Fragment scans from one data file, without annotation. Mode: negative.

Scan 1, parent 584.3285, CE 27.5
 Product m/z    INTENSITY
      59.014           53
      61.988          999
      85.029           15
      89.025           20
     109.030           28
     157.087           16
     171.103           18
     327.289           14
     342.070           17
     354.070           17
     359.280           54
     474.130           19
     521.332          357
     522.336           38
     550.613           17

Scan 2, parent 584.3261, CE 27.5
 Product m/z    INTENSITY
      61.988          999

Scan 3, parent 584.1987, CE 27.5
 Product m/z    INTENSITY
      61.988          999
      69.173           23

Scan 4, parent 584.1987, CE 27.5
 Product m/z    INTENSITY
      59.014           46
      61.988          999

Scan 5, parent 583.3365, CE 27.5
 Product m/z    INTENSITY
      61.988          999
     281.247           18

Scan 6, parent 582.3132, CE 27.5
 Product m/z    INTENSITY
      61.988          999

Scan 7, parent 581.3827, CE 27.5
 Product m/z    INTENSITY
      54.995          414
      56.967          358
      61.988          999
      70.927          623
      70.930          448
     193.196          498
     255.845          349
     496.112          430
     530.952          363

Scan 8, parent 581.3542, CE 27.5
 Product m/z    INTENSITY
      59.014          123
      61.988          999
      71.014           47
      88.988           41
      89.024           35
      93.034           41
     109.029           45
     123.045           92
     150.032           97
     151.040           61
     165.056          120
     195.067           47
     307.061           55
     313.236           38
     341.067           49
     355.084           43
     359.279          451
     360.284           32
     385.129           94
     393.060           64
     487.103          328
     488.105           36

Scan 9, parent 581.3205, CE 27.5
 Product m/z    INTENSITY
      61.988          999
     279.233           20

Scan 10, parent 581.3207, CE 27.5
 Product m/z    INTENSITY
      61.988          999
     279.233           17
     504.310           11

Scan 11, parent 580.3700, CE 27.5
 Product m/z    INTENSITY
      61.988          999
      69.928           22

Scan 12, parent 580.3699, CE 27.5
 Product m/z    INTENSITY
      61.988          999
      69.579           19

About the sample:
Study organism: Tamarindus indica
MS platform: Q Exactive
Study: Reference metabolome of Tamarindus indica, several tissues, redundant spectra removed
